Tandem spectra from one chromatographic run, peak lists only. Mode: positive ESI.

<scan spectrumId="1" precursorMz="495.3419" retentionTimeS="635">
<peak_mz>80.9495 123.0425 135.1173 177.0972 188.9390 253.0384 337.8081 383.2148 384.2141 495.3407</peak_mz>
<intensity>1510 1533 1627 2170 1391 2123 1439 2193 1439 9999</intensity>
</scan>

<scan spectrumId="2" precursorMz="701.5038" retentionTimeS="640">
<peak_mz>87.0482 90.9789 206.1400 255.8705 313.1644 492.3948 514.8773 698.4767 699.4526 701.5075</peak_mz>
<intensity>1329 1618 1252 1503 1349 1252 1310 1599 2369 9999</intensity>
</scan>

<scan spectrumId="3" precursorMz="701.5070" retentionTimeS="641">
<peak_mz>72.9589 210.1294 233.1852 324.9922 339.2886 376.2461 445.2792 698.4466 698.9493 701.5079</peak_mz>
<intensity>1382 1218 1472 1236 1418 1509 1273 2181 1400 9999</intensity>
</scan>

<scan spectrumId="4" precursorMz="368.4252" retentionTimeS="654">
<peak_mz>80.9534 128.0746 166.1541 184.1669 215.1473 231.0957 282.8167 308.9651 324.3278 368.4279</peak_mz>
<intensity>876 639 710 663 639 698 710 793 1621 9999</intensity>
</scan>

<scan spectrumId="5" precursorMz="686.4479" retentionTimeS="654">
<peak_mz>117.0917 200.1179 203.1285 459.8393 485.3245 559.5167 589.3483 624.4864 640.5149 686.4487</peak_mz>
<intensity>2694 6629 3474 2944 2694 4398 2801 3050 3120 9999</intensity>
</scan>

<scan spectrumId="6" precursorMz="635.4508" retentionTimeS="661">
<peak_mz>284.1590 521.3105 522.3214 523.3236 524.3236 574.4484 577.3670 579.3705 633.4346 635.4498</peak_mz>
<intensity>533 1355 611 1102 576 561 561 638 3979 9999</intensity>
</scan>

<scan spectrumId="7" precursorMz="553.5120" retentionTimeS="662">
<peak_mz>144.8925 263.2550 291.2219 300.1028 313.2488 314.2553 550.7501 551.5280 551.7493 553.5140</peak_mz>
<intensity>440 572 454 510 9999 1969 1774 510 1892 1263</intensity>
</scan>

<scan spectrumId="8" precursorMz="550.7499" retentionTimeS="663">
<peak_mz>111.0985 131.0605 184.9259 263.2580 313.2487 314.2509 385.2911 435.4441 481.2048 550.7495</peak_mz>
<intensity>413 446 439 1171 9999 1550 453 453 439 1604</intensity>
</scan>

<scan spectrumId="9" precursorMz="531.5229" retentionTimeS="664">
<peak_mz>105.0254 107.0290 195.0747 247.1553 283.3330 345.2818 384.3268 471.5102 509.4429 529.5747</peak_mz>
<intensity>9999 1076 1816 1340 1094 1323 1482 1076 1235 1835</intensity>
</scan>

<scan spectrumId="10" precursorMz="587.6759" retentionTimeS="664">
<peak_mz>90.9932 118.1122 160.0081 311.2520 357.2381 539.9139 585.4986 585.5961 585.6357 587.6769</peak_mz>
<intensity>449 402 531 443 402 449 456 504 722 9999</intensity>
</scan>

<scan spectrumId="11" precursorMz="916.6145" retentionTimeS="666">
<peak_mz>226.9527 352.9021 378.1682 392.8861 402.2121 505.2674 553.4000 751.2839 914.5990 916.6096</peak_mz>
<intensity>1238 1286 1205 1221 1140 1124 2427 1368 1302 9999</intensity>
</scan>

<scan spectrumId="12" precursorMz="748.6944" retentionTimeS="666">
<peak_mz>184.1143 340.2855 442.3789 554.5301 605.6795 666.6826 667.6815 688.6578 689.6611 748.6928</peak_mz>
<intensity>871 853 1074 954 1055 1183 1431 3091 1302 9999</intensity>
</scan>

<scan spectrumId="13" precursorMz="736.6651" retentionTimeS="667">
<peak_mz>184.1121 195.1422 239.1443 257.1606 673.6163 733.6463 733.7985 734.6630 735.1407 736.6646</peak_mz>
<intensity>4718 3214 3366 2627 2983 9999 3238 9838 3594 8262</intensity>
</scan>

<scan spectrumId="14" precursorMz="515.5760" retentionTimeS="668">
<peak_mz>91.0188 108.0111 217.2702 218.8468 241.0737 376.2100 439.6807 449.4020 469.5180 515.5789</peak_mz>
<intensity>1318 1362 1692 1318 1516 1450 1406 1538 1406 9999</intensity>
</scan>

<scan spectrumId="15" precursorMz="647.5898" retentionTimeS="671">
<peak_mz>117.0734 304.2213 351.2437 434.3897 587.6761 588.6832 632.7709 644.6667 645.6268 647.5931</peak_mz>
<intensity>686 759 695 924 1080 732 1162 704 1043 9999</intensity>
</scan>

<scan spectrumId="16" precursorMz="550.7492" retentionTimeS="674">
<peak_mz>91.0008 133.1143 343.2984 349.3549 413.0582 416.7270 428.3778 481.3567 490.3965 550.7485</peak_mz>
<intensity>1586 1247 1247 1226 1184 1226 1501 1268 1247 9999</intensity>
</scan>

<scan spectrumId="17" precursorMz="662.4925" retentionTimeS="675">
<peak_mz>109.1005 126.1020 308.1850 337.9834 420.2979 438.2509 550.3694 658.6275 659.6019 662.4946</peak_mz>
<intensity>819 893 794 757 1166 980 1960 794 955 9999</intensity>
</scan>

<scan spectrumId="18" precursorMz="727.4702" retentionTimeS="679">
<peak_mz>92.0415 242.2836 294.1299 363.3889 391.2890 536.3986 557.3265 685.4293 686.4278 727.4678</peak_mz>
<intensity>2242 3181 6513 2333 3091 2181 2788 9999 5634 4211</intensity>
</scan>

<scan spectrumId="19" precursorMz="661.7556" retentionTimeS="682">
<peak_mz>135.0987 169.1958 217.0189 225.1754 297.3299 477.5249 490.5361 549.5804 550.5939 661.7557</peak_mz>
<intensity>1537 1304 1789 1382 1634 2646 1323 4008 1284 9999</intensity>
</scan>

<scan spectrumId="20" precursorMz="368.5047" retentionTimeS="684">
<peak_mz>135.1493 150.1019 183.2245 184.9330 218.1403 232.9443 267.3283 324.3930 325.4030 326.4008</peak_mz>
<intensity>2403 2558 2519 2868 2093 2325 2170 9999 3681 2403</intensity>
</scan>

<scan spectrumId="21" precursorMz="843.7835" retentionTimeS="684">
<peak_mz>80.9726 89.0258 149.0564 159.1664 203.1744 242.8976 258.1318 327.2095 783.7539 843.7828</peak_mz>
<intensity>1857 1832 1683 1683 2030 3069 2153 1758 3564 9999</intensity>
</scan>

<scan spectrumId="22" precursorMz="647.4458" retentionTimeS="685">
<peak_mz>211.0569 213.0745 231.0869 475.3028 535.3167 537.3367 587.4254 589.4319 645.4772 647.4451</peak_mz>
<intensity>2602 1809 668 634 2671 714 1102 1081 668 9999</intensity>
</scan>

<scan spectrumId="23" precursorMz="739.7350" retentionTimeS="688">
<peak_mz>234.1977 306.1955 308.2141 308.2563 326.2265 550.5232 630.5192 683.6512 736.6039 737.7562</peak_mz>
<intensity>3435 3320 9999 4453 3811 4829 3283 3659 5092 3283</intensity>
</scan>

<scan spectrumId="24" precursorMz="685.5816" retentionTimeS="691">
<peak_mz>132.1367 137.1672 158.9930 554.4951 561.5395 563.6520 619.7327 664.5937 683.5711 685.5823</peak_mz>
<intensity>1520 1924 1472 1567 1876 1853 1758 1924 1639 9999</intensity>
</scan>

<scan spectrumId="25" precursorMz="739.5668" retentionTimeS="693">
<peak_mz>306.1348 308.1504 309.1580 391.2754 417.2542 575.4302 576.4267 736.4548 736.5272 739.5589</peak_mz>
<intensity>2903 9999 2644 3073 2614 5659 3820 4253 2585 7211</intensity>
</scan>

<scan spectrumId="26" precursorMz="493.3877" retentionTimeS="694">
<peak_mz>80.9534 127.1113 150.9354 220.9031 269.1351 270.1421 381.2628 382.2659 383.2719 493.3875</peak_mz>
<intensity>761 619 681 619 2026 1070 9301 3567 726 9999</intensity>
</scan>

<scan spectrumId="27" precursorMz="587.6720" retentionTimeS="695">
<peak_mz>80.9723 111.0681 206.9384 216.9677 238.0719 270.0450 296.9605 343.2300 545.4216 587.6752</peak_mz>
<intensity>1322 1149 1169 1609 1149 1188 1149 1188 1149 9999</intensity>
</scan>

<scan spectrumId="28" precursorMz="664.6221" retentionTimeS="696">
<peak_mz>181.1292 225.1229 361.0499 601.5736 603.5850 659.1660 660.6404 661.6049 662.6062 664.6194</peak_mz>
<intensity>1089 1117 1131 1201 2766 1355 1312 9999 5712 1424</intensity>
</scan>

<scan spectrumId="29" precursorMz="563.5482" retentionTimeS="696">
<peak_mz>111.1040 159.0065 227.0033 282.3386 310.3770 451.3995 452.4005 560.6392 561.4420 563.5484</peak_mz>
<intensity>2281 1428 1744 4748 3376 3171 1670 3283 6083 9999</intensity>
</scan>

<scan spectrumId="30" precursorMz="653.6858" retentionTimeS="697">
<peak_mz>192.1791 218.1665 220.1432 225.1289 262.1637 264.1806 282.1938 317.2701 388.3382 544.4745</peak_mz>
<intensity>3549 2527 2046 2380 2192 9999 3508 1858 1523 6762</intensity>
</scan>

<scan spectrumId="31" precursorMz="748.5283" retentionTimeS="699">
<peak_mz>157.1039 184.0740 222.1737 405.1659 666.5247 688.5056 744.5162 745.5355 746.5333 748.5292</peak_mz>
<intensity>1361 1399 1455 1588 4272 4743 1606 2136 2250 9999</intensity>
</scan>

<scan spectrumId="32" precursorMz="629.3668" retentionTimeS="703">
<peak_mz>158.9684 216.9188 236.2970 316.9107 362.8780 393.0902 469.3058 489.1570 627.4337 629.3715</peak_mz>
<intensity>1122 1420 1271 1072 1155 1072 1072 1089 1023 9999</intensity>
</scan>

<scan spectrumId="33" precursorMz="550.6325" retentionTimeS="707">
<peak_mz>156.0113 162.0524 166.0523 194.0599 250.1116 309.3369 325.1373 530.8350 547.3393 550.6354</peak_mz>
<intensity>1102 1290 981 1016 1050 1084 1308 1222 1136 9999</intensity>
</scan>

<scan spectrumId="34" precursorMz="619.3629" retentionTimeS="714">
<peak_mz>82.9525 123.0406 164.1152 200.1649 284.8086 297.0445 565.3965 573.3579 617.3476 619.3649</peak_mz>
<intensity>1966 1854 2191 1938 1826 1742 1882 2444 1826 9999</intensity>
</scan>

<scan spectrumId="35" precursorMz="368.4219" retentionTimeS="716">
<peak_mz>85.1022 98.1133 147.1197 184.1927 194.0551 233.2113 324.3252 325.3294 352.3932 368.4243</peak_mz>
<intensity>841 826 916 751 751 841 976 1682 901 9999</intensity>
</scan>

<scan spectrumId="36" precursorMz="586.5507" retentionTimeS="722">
<peak_mz>97.0861 105.0144 107.9930 362.2635 418.3335 419.3254 474.4041 475.4122 530.4759 586.5480</peak_mz>
<intensity>2973 1999 2026 2210 3105 2236 9999 2290 2210 2290</intensity>
</scan>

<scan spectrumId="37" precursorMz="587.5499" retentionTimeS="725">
<peak_mz>70.9725 91.9848 216.9269 343.2198 474.3139 480.3095 530.3741 531.3784 585.4869 587.5485</peak_mz>
<intensity>2575 2663 2544 2575 6586 2306 2605 3952 3474 9999</intensity>
</scan>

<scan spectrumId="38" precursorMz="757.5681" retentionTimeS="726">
<peak_mz>159.9782 184.0719 200.1201 247.1169 304.0438 543.5248 645.4332 754.5318 755.6940 757.5727</peak_mz>
<intensity>1864 2785 1457 1310 1310 1346 1346 1421 1457 9999</intensity>
</scan>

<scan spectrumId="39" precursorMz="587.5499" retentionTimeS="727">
<peak_mz>158.9648 226.9652 230.9152 267.1808 284.2904 528.4177 531.4347 547.0132 585.8496 587.5493</peak_mz>
<intensity>1216 1158 1255 1197 1197 1409 1197 1235 1177 9999</intensity>
</scan>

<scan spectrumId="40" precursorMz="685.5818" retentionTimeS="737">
<peak_mz>157.0238 158.9972 239.1447 289.0221 302.8656 309.1008 323.3078 343.0980 349.2456 685.5829</peak_mz>
<intensity>1505 4004 1643 1435 1551 1505 1921 1459 2014 9999</intensity>
</scan>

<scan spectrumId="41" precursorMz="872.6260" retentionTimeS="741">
<peak_mz>87.0451 216.9182 323.1263 380.1685 786.0416 813.6085 869.7941 870.6124 870.8859 872.6298</peak_mz>
<intensity>1254 712 1213 1174 692 812 772 3440 1083 9999</intensity>
</scan>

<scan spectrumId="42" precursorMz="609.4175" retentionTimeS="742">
<peak_mz>300.3117 327.3456 351.7144 402.9608 411.1504 479.2628 506.0961 588.4079 607.4177 609.4226</peak_mz>
<intensity>1104 1071 1071 1039 1120 1299 990 1185 990 9999</intensity>
</scan>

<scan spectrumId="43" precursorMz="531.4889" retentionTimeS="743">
<peak_mz>74.9818 135.0054 162.0525 185.8929 242.8682 258.9276 307.3055 352.3895 498.2515 531.4866</peak_mz>
<intensity>1232 1232 1232 2286 1411 1213 1252 1531 1213 9999</intensity>
</scan>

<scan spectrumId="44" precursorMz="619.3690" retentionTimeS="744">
<peak_mz>192.9637 268.3016 283.2677 375.2519 485.2886 559.1936 563.4794 573.3561 617.4035 619.3646</peak_mz>
<intensity>1350 1666 1857 1561 1498 1393 1371 1961 1666 9999</intensity>
</scan>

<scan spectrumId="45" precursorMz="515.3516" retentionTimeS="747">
<peak_mz>106.0718 223.7594 256.2625 256.2932 259.0918 312.0498 377.2405 389.2455 450.0475 515.3527</peak_mz>
<intensity>1422 1310 2461 1512 1693 1332 1400 1625 1557 9999</intensity>
</scan>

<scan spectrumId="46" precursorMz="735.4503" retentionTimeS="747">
<peak_mz>184.0735 216.9242 226.9503 233.0176 237.1015 249.9052 255.9401 336.8006 537.4092 735.4438</peak_mz>
<intensity>2464 2297 2129 1709 1821 1737 2632 1821 1904 9999</intensity>
</scan>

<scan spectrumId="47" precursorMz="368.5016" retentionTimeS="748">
<peak_mz>84.0618 90.9999 101.0927 183.2211 193.1202 198.0020 213.0480 324.3918 325.4025 333.7812</peak_mz>
<intensity>3757 3654 2995 2995 3603 2995 2893 9540 9999 4314</intensity>
</scan>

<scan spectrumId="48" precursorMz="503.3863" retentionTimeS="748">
<peak_mz>125.0816 198.1223 207.0665 241.2596 303.0440 367.2705 455.3520 457.3803 501.4721 503.3844</peak_mz>
<intensity>1474 1560 1346 1645 1261 1324 1538 2051 1731 9999</intensity>
</scan>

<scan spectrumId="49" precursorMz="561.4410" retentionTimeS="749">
<peak_mz>134.0689 153.1436 222.0496 351.0853 461.3472 515.4221 547.7112 559.5007 559.6334 561.4390</peak_mz>
<intensity>1244 1193 1413 1141 1175 2912 1278 5722 9999 7240</intensity>
</scan>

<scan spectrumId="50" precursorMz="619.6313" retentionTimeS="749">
<peak_mz>91.0179 149.0467 176.1404 217.0150 334.9778 416.6681 488.1725 573.6173 616.8359 619.6276</peak_mz>
<intensity>1374 2250 1214 1250 1285 1142 1125 1411 1571 9999</intensity>
</scan>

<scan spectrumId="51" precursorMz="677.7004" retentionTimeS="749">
<peak_mz>97.1048 213.0946 326.9155 332.1671 437.3701 485.5710 647.5829 663.7265 675.2192 677.7012</peak_mz>
<intensity>1617 1617 1778 1860 1644 2264 1617 1617 1698 9999</intensity>
</scan>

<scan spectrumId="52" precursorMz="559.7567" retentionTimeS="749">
<peak_mz>101.1128 178.1913 217.0179 231.2004 291.1158 432.1920 445.4321 515.5422 556.6666 559.7554</peak_mz>
<intensity>1276 1396 1356 1700 1194 1235 1295 1922 1276 9999</intensity>
</scan>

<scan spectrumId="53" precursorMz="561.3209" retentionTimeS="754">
<peak_mz>87.0480 158.9583 285.2205 427.2916 448.8922 536.8742 559.3790 559.5148 559.6957 561.3222</peak_mz>
<intensity>1503 1566 1459 1716 1588 1459 2361 9506 1781 9999</intensity>
</scan>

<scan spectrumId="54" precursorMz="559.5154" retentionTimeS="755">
<peak_mz>111.1178 158.9691 226.9538 268.1809 285.1441 371.1617 530.5109 557.4338 557.4842 559.5159</peak_mz>
<intensity>1882 1491 2102 1638 1516 1491 1516 2421 1955 9999</intensity>
</scan>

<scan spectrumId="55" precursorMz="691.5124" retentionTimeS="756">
<peak_mz>189.1098 242.2866 286.3484 577.0819 577.3701 579.3820 580.3934 689.4969 689.6490 691.5114</peak_mz>
<intensity>532 675 496 503 1581 1566 575 5248 697 9999</intensity>
</scan>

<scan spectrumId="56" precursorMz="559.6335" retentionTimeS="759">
<peak_mz>87.0700 135.0358 174.1755 184.9285 226.9996 231.1371 332.9056 396.8475 515.4151 559.6282</peak_mz>
<intensity>1566 2531 1609 2296 2531 1459 1653 1609 1760 9999</intensity>
</scan>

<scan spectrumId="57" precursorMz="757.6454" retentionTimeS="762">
<peak_mz>200.1532 421.2649 487.3820 525.2863 533.3403 561.4352 563.9675 645.4897 691.5869 757.6477</peak_mz>
<intensity>2575 1666 1944 1717 1919 1717 1894 1869 1742 9999</intensity>
</scan>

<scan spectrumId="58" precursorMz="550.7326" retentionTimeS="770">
<peak_mz>109.1282 131.0933 155.0909 243.1028 270.7198 289.2122 292.1475 318.8483 413.1730 550.7344</peak_mz>
<intensity>1590 1482 1394 1285 1482 1307 1568 1416 1285 9999</intensity>
</scan>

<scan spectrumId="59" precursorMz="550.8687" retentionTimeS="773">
<peak_mz>108.0173 134.0809 243.9655 287.1020 310.9725 314.0727 323.2867 373.3383 455.4833 550.8678</peak_mz>
<intensity>1717 1784 1300 1322 1300 1498 1476 1520 1828 9999</intensity>
</scan>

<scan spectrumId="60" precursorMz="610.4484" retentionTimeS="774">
<peak_mz>149.1073 221.1809 239.1987 281.1717 285.1314 299.1900 345.1276 355.2249 356.2236 357.2266</peak_mz>
<intensity>6625 2607 7631 2917 4545 2776 2607 9999 4091 3779</intensity>
</scan>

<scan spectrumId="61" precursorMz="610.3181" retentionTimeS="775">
<peak_mz>149.0782 221.1325 239.1478 267.0571 281.1128 285.0694 299.1278 355.1477 356.1505 357.1445</peak_mz>
<intensity>1759 2622 4545 1960 1452 2785 3696 9999 3542 3259</intensity>
</scan>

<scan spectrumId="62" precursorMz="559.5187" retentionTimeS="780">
<peak_mz>115.0303 203.1430 216.9218 217.0286 295.9492 330.8533 445.9042 487.5243 557.4460 559.5170</peak_mz>
<intensity>2417 2269 7623 3048 2491 3271 2343 2565 3942 9999</intensity>
</scan>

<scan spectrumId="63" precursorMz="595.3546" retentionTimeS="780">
<peak_mz>82.9507 109.0240 211.0668 324.8164 365.2724 537.3956 538.4003 539.3961 593.3014 593.3553</peak_mz>
<intensity>1322 1236 1258 1450 1450 9999 2025 1855 1407 1279</intensity>
</scan>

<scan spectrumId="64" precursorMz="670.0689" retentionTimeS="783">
<peak_mz>145.1160 200.1735 251.2552 261.2251 369.3200 537.5095 538.5115 667.5381 667.7474 670.0763</peak_mz>
<intensity>1016 1082 1033 918 1229 9999 1935 1082 967 1099</intensity>
</scan>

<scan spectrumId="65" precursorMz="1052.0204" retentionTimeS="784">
<peak_mz>537.5074 537.5884 538.5113 539.5069 540.5084</peak_mz>
<intensity>9999 281 4602 1301 343</intensity>
</scan>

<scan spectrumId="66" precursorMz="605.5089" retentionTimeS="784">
<peak_mz>185.9605 261.1058 285.2208 371.3240 535.8835 537.5088 538.5079 539.5096 601.1779 603.5306</peak_mz>
<intensity>815 787 787 773 787 9999 3720 3076 887 3820</intensity>
</scan>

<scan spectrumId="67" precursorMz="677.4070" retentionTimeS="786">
<peak_mz>89.0474 118.0923 166.0865 438.3788 537.3868 538.3913 539.3963 644.6403 675.4489 677.4055</peak_mz>
<intensity>1236 1083 1920 1083 5512 9999 1445 1406 1996 5512</intensity>
</scan>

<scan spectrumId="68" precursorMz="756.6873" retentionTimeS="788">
<peak_mz>107.0857 184.0745 200.1395 242.2834 243.2856 243.9374 244.2968 311.2257 537.4101 727.4695</peak_mz>
<intensity>963 2124 831 9999 2308 818 844 1055 1003 871</intensity>
</scan>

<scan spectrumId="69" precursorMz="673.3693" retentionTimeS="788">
<peak_mz>99.0829 117.0925 177.1135 322.3097 477.9897 508.0936 537.3929 538.3975 539.3978 669.9193</peak_mz>
<intensity>724 454 640 424 416 470 9999 3999 986 424</intensity>
</scan>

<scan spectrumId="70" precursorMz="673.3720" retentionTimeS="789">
<peak_mz>87.0439 158.9670 164.1108 233.1828 300.1853 537.3956 537.4544 538.3950 539.4012 539.5065</peak_mz>
<intensity>530 539 539 663 637 9999 884 3750 1070 539</intensity>
</scan>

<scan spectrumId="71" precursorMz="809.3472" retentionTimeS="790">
<peak_mz>146.9835 158.9660 226.9532 240.0319 294.9419 537.2280 537.3953 538.4021 625.5192 806.5268</peak_mz>
<intensity>1340 1670 7319 1282 1476 1844 9999 1980 1417 2446</intensity>
</scan>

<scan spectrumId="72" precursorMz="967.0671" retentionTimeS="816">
<peak_mz>204.0250 286.8452 315.9250 364.8089 704.7452 819.6658 828.6653 882.3712 922.0107 923.0048</peak_mz>
<intensity>1383 1677 1426 1446 1341 1341 2159 1761 9999 2956</intensity>
</scan>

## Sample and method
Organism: Mus musculus
Mass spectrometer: maXis
Sample: method: extraction methanol-water (1:1); C18 positive ESI; health: healthy; genotype: germ free; extract: methanol-water (1:1); sex: female
Project: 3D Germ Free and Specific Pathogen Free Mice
